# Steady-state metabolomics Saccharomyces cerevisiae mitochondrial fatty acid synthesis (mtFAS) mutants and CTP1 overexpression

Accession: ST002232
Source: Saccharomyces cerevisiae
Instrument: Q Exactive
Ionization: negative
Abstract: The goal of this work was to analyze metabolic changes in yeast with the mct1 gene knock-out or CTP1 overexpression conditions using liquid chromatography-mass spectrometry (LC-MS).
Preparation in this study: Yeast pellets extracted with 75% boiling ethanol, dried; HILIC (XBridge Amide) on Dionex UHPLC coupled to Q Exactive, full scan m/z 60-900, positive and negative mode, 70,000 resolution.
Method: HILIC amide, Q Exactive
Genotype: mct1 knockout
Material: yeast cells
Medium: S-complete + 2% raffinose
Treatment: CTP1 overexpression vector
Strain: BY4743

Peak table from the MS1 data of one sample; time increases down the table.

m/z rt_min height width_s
188.100 6.56 1.3e6 12
288.018 6.58 1.8e6 7
144.103 6.58 3.8e6 8
201.026 6.60 3.0e6 32
142.088 6.60 1.6e6 7
385.179 6.61 4.1e6 4
376.142 6.61 2.1e6 6
442.105 6.61 1.5e6 6
273.070 6.62 1.8e6 7
215.083 6.62 4.8e6 9
88.041 6.69 6.8e6 3
146.083 6.69 1.9e6 6
318.029 6.69 6.2e6 6
179.083 6.69 3.0e6 8
109.041 6.70 1.7e6 2
116.051 6.71 3.7e6 2
106.041 6.71 2.2e6 2
164.064 6.71 2.0e6 4
157.062 6.72 1.4e6 2
136.892 6.73 3.9e6 6
351.132 6.73 1.9e6 7
116.051 6.73 5.8e6 2
229.119 6.73 2.7e6 4
111.020 6.74 8.5e6 2
164.066 6.74 3.3e6 2
164.065 6.74 3.3e6 5
109.041 6.74 3.2e6 3
146.966 6.74 1.4e6 13
367.106 6.75 1.4e6 6
172.062 6.75 8.2e6 5
132.868 6.75 6.7e6 3
164.081 6.75 1.4e6 5
436.070 6.76 1.3e6 8
116.051 6.76 8.0e6 2
109.041 6.76 4.0e6 2
205.089 6.77 1.4e6 3
203.093 6.78 1.3e6 2
116.051 6.80 9.7e6 2
123.902 6.80 2.9e6 8
136.863 6.80 3.9e6 6
109.041 6.80 4.6e6 2
268.999 6.80 2.4e6 9
560.170 6.81 3.8e6 8
157.062 6.81 3.3e6 5
146.926 6.81 2.8e6 6
292.015 6.81 2.4e6 6
429.075 6.81 1.4e6 7
265.004 6.81 1.3e6 7
148.925 6.81 1.2e6 5
521.159 6.82 2.2e6 8
134.865 6.82 7.4e6 7
205.089 6.82 1.9e6 3
258.991 6.82 1.3e6 8
308.010 6.83 3.0e6 6
235.015 6.83 1.4e6 4
562.168 6.83 2.0e6 8
325.025 6.83 1.9e6 7
599.181 6.83 1.8e6 7
300.981 6.83 1.5e6 5
253.005 6.83 1.3e6 8
298.002 6.83 1.9e6 6
424.095 6.83 1.5e6 4
310.008 6.83 1.4e6 6
675.177 6.83 1.3e6 4
332.146 6.84 6.2e6 4
142.051 6.84 6.0e6 3
633.166 6.84 4.9e6 6
209.049 6.84 4.8e6 4
288.060 6.84 4.6e6 8
203.073 6.84 3.2e6 3
425.086 6.84 2.1e6 7
251.997 6.84 1.9e6 7
269.079 6.84 1.5e6 3
292.130 6.84 1.4e6 3
272.997 6.84 8.3e6 3
116.036 6.84 6.5e6 5
74.025 6.84 5.9e6 8
594.155 6.84 5.1e6 7
157.062 6.84 4.3e6 4
261.109 6.84 2.1e6 3
244.130 6.84 2.0e6 3
227.140 6.84 1.5e6 5
286.005 6.84 1.3e6 3
116.929 6.85 9.6e6 10
445.128 6.85 9.1e6 5
429.154 6.85 8.6e6 4
109.041 6.85 7.0e6 2
672.177 6.85 6.7e6 4
423.089 6.85 3.7e6 5
217.119 6.85 2.8e6 3
406.117 6.85 2.7e6 11
633.232 6.85 2.3e6 4
157.077 6.85 2.2e6 5
431.075 6.85 1.8e6 11
194.906 6.85 1.7e6 5
555.144 6.85 1.6e6 9
315.120 6.85 1.6e6 2
163.062 6.85 1.6e6 4
117.929 6.85 1.4e6 5
259.018 6.85 7.5e6 3
115.921 6.85 5.9e6 3
180.067 6.85 5.0e6 10
390.144 6.85 2.6e6 12
165.069 6.85 2.6e6 10
126.020 6.85 2.2e6 3
668.183 6.85 1.9e6 4
484.102 6.85 1.3e6 4
241.008 6.86 6.8e6 3
100.934 6.86 3.3e6 4
204.092 6.86 1.8e6 2
187.109 6.86 1.5e6 3
142.066 6.86 7.6e6 7
231.077 6.86 4.0e6 8
192.067 6.86 3.6e6 13
407.173 6.86 2.1e6 4
119.051 6.86 1.2e6 6
242.003 6.87 6.1e6 2
103.056 6.87 5.2e6 6
628.171 6.87 4.5e6 5
667.183 6.87 3.5e6 4
426.076 6.87 1.7e6 4
385.070 6.87 1.3e6 6
561.173 6.87 1.3e6 8
204.080 6.87 3.9e6 7
204.091 6.87 2.5e6 4
383.097 6.87 2.4e6 3
470.086 6.87 1.6e6 4
589.160 6.87 4.9e6 4
186.056 6.87 3.1e6 6
445.092 6.87 2.2e6 5
669.179 6.87 1.7e6 4
75.009 6.87 1.4e6 6
72.009 6.88 4.6e6 8
424.081 6.88 4.5e6 6
205.089 6.88 3.3e6 5
463.092 6.88 2.6e6 4
424.027 6.88 1.4e6 6
550.149 6.88 2.2e6 3
157.029 6.88 2.0e6 1
258.949 6.88 1.7e6 6
254.924 6.88 1.6e6 2
254.956 6.89 3.4e6 5
317.148 6.89 1.6e6 6
555.176 6.90 5.6e6 4
257.950 6.90 5.5e6 5
159.030 6.90 4.7e6 5
390.097 6.90 3.7e6 6
516.165 6.90 3.5e6 4
422.029 6.90 2.5e6 6
316.062 6.90 1.9e6 5
413.102 6.90 1.3e6 5
353.014 6.91 5.5e6 5
131.095 6.91 4.7e6 2
526.186 6.91 2.0e6 4
397.091 6.91 2.0e6 6
356.159 6.91 1.4e6 5
372.133 6.91 1.4e6 6
194.950 6.91 9.3e6 6
594.187 6.91 2.3e6 4
419.030 6.91 1.8e6 5
114.033 6.92 3.7e6 6
113.040 6.92 3.2e6 4
487.175 6.92 2.5e6 4
351.086 6.92 2.0e6 5
392.092 6.92 1.6e6 6
333.122 6.92 1.5e6 3
70.030 6.92 3.6e6 5
411.107 6.92 2.9e6 6
239.940 6.92 1.9e6 3
378.024 6.93 2.9e6 3
394.091 6.93 2.1e6 5
495.060 6.93 1.3e6 3
96.009 6.93 4.4e6 7
417.035 6.93 4.1e6 3
484.176 6.93 2.5e6 8
521.192 6.94 4.9e6 9
158.023 6.94 3.8e6 5
86.025 6.94 2.1e6 5
157.019 6.94 2.0e6 3
132.096 6.94 1.9e6 2
157.017 6.94 1.3e6 5
482.181 6.94 6.4e6 7
344.040 6.94 5.5e6 4
115.040 6.94 2.4e6 6
349.034 6.95 3.8e6 5
308.050 6.95 2.5e6 5
351.030 6.95 1.5e6 5
199.969 6.95 3.5e6 8
200.986 6.95 2.6e6 4
395.026 6.95 1.9e6 3
324.024 6.95 1.5e6 5
379.052 6.96 2.7e6 3
346.035 6.96 2.0e6 4
406.110 6.97 5.4e6 5
357.071 6.97 2.4e6 5
390.040 6.97 1.5e6 5
279.060 6.97 4.0e6 7
399.083 6.97 1.8e6 3
199.028 6.97 1.5e6 2
232.931 6.97 1.4e6 4
388.045 6.98 3.8e6 5
82.030 6.98 2.2e6 4
316.053 6.98 2.2e6 5
78.959 6.98 1.5e6 4
378.126 6.98 1.4e6 2
146.046 6.98 1.5e6 4
179.892 6.98 1.4e6 4
178.885 6.98 1.3e6 6
295.034 6.99 3.0e6 4
320.044 6.99 1.3e6 7
281.112 6.99 3.5e6 8
319.043 6.99 1.4e6 5
448.123 7.00 3.5e6 3
129.033 7.00 3.2e6 7
129.044 7.00 2.2e6 2
317.045 7.00 7.5e6 6
201.042 7.00 4.1e6 4
249.081 7.00 2.9e6 5
280.952 7.00 2.6e6 5
297.086 7.00 2.3e6 7
259.004 7.00 2.0e6 3
126.020 7.00 1.5e6 7
386.977 7.01 2.3e6 4
296.968 7.01 1.4e6 6
317.102 7.01 9.2e6 8
105.020 7.01 1.5e6 4
277.015 7.01 1.4e6 4
131.085 7.02 1.0e7 7
188.093 7.02 2.6e6 10
414.246 7.02 2.1e6 9
159.086 7.02 2.0e6 8
171.067 7.02 2.0e6 6
113.061 7.02 1.8e6 9
128.072 7.02 1.5e6 7
378.126 7.02 1.5e6 3
71.014 7.02 1.3e6 13
175.061 7.02 8.0e6 6
453.191 7.02 6.4e6 7
401.095 7.02 2.9e6 3
116.051 7.02 2.4e6 4
127.077 7.02 1.9e6 5
84.082 7.02 1.3e6 6
132.092 7.03 9.6e6 10
360.108 7.03 9.5e6 7
319.097 7.03 3.6e6 8
364.103 7.03 1.7e6 3
379.118 7.03 4.0e6 8
455.189 7.03 3.1e6 6
228.960 7.03 2.9e6 3
316.047 7.03 2.3e6 2
98.025 7.03 2.1e6 3
318.105 7.03 1.5e6 6
323.104 7.03 1.4e6 8
209.950 7.04 6.9e6 4
247.094 7.04 2.4e6 7
454.193 7.04 1.7e6 4
346.035 7.04 1.4e6 2
183.975 7.04 1.4e6 7
244.065 7.04 6.0e6 4
452.189 7.04 2.5e6 4
135.895 7.04 2.3e6 8
225.966 7.04 2.0e6 1
361.111 7.04 1.4e6 4
363.107 7.04 6.7e6 9
365.102 7.04 3.3e6 7
183.041 7.04 2.2e6 5
377.123 7.05 9.3e6 9
362.103 7.05 3.2e6 6
382.135 7.05 2.2e6 5
378.121 7.05 1.5e6 4
96.960 7.05 1.5e6 10
116.921 7.05 2.4e6 3
353.078 7.05 1.5e6 5
134.865 7.05 1.5e6 6
100.934 7.06 6.4e6 4
242.003 7.06 3.5e6 6
194.906 7.06 3.3e6 6
99.926 7.06 2.7e6 5
144.046 7.06 1.7e6 29
187.109 7.07 1.7e6 2
384.187 7.07 1.3e6 3
299.138 7.07 8.8e6 8
135.032 7.07 1.6e6 2
199.045 7.07 1.6e6 2
117.929 7.08 1.7e6 7
284.167 7.08 1.6e6 6
198.075 7.08 1.8e6 20
300.141 7.08 1.3e6 8
136.892 7.09 4.1e6 8
217.119 7.09 2.0e6 6
106.041 7.09 3.4e6 1
289.069 7.10 1.3e6 6
213.013 7.10 2.5e6 7
116.929 7.14 7.2e6 2
130.083 7.19 7.2e6 6
111.020 7.19 4.8e6 2
131.095 7.19 4.2e6 4
116.929 7.21 5.6e6 1
106.041 7.22 3.2e6 1
111.020 7.22 4.4e6 4
116.929 7.22 7.1e6 2
89.025 7.24 5.8e6 1
113.025 7.27 4.4e6 4
131.085 7.29 2.3e6 8
111.020 7.31 4.0e6 2
212.091 7.31 1.8e6 19
131.095 7.31 4.9e6 7
310.151 7.31 3.6e6 10
106.041 7.31 2.2e6 1
71.014 7.34 6.5e6 1
113.025 7.35 7.9e6 5
256.951 7.35 1.7e6 7
149.046 7.35 1.4e6 8
220.081 7.36 1.7e6 11
128.030 7.36 2.2e6 4
111.020 7.36 4.1e6 3
158.029 7.36 2.8e6 9
337.040 7.36 2.1e6 7
114.039 7.37 2.4e6 9
114.020 7.37 1.9e6 8
109.041 7.37 2.2e6 1
91.030 7.37 1.8e6 1
107.036 7.37 1.5e6 2
83.025 7.37 1.4e6 1
71.014 7.38 8.3e6 2
308.050 7.38 3.7e6 9
337.089 7.38 1.8e6 8
128.031 7.39 3.2e6 3
128.031 7.41 3.8e6 3
111.020 7.41 4.7e6 6
149.047 7.42 2.5e6 3
227.140 7.44 1.8e6 8
128.042 7.46 1.9e6 4
128.031 7.47 5.3e6 5
82.030 7.47 1.3e6 2
71.016 7.47 1.6e6 3
101.025 7.48 8.0e6 3
149.047 7.48 4.2e6 4
319.077 7.48 2.7e6 10
335.050 7.49 2.1e6 9
330.103 7.49 1.6e6 9
128.031 7.50 6.7e6 6
199.045 7.50 1.3e6 4
179.063 7.50 2.3e6 17
128.031 7.50 8.2e6 6
101.025 7.51 9.2e6 2
180.060 7.51 4.0e6 18
299.068 7.51 4.1e6 13
149.047 7.52 5.1e6 2
150.040 7.52 4.8e6 12
100.041 7.52 2.8e6 13
353.014 7.52 1.4e6 8
230.047 7.52 1.3e6 13
101.025 7.52 9.6e6 3
128.042 7.52 2.6e6 2
132.868 7.52 2.0e6 27
502.066 7.53 3.1e6 8
71.016 7.53 1.9e6 1
333.006 7.53 3.4e6 12
335.001 7.53 1.4e6 11
413.036 7.53 1.4e6 9
111.020 7.54 5.1e6 4
315.042 7.54 2.4e6 12
115.921 7.54 2.2e6 15
98.025 7.54 1.4e6 29
448.107 7.54 1.6e6 8
119.035 7.55 7.6e6 27
131.035 7.55 5.5e6 28
111.020 7.55 4.8e6 2
106.041 7.55 2.1e6 2
90.028 7.55 1.7e6 24
149.047 7.56 3.7e6 1
128.031 7.56 1.0e7 8
100.934 7.56 1.4e6 19
501.159 7.57 1.7e6 9
82.030 7.57 1.6e6 4
295.034 7.58 4.0e6 15
209.950 7.58 3.6e6 22
95.014 7.58 3.1e6 24
125.025 7.58 2.5e6 26
428.098 7.58 1.6e6 12
149.047 7.58 3.2e6 3
310.103 7.58 3.0e6 14
500.657 7.58 3.0e6 9
228.960 7.58 1.6e6 8
85.030 7.59 7.7e6 20
111.020 7.59 5.9e6 2
82.030 7.59 1.7e6 2
87.009 7.60 5.8e6 27
242.960 7.60 4.8e6 21
106.041 7.60 1.5e6 2
408.090 7.60 1.4e6 8
204.981 7.61 2.0e6 1
111.020 7.61 5.4e6 3
129.033 7.61 4.1e6 13
128.045 7.62 1.5e6 5
199.043 7.62 1.4e6 5
308.108 7.63 1.7e6 2
128.031 7.64 9.8e6 4
350.062 7.65 1.5e6 8
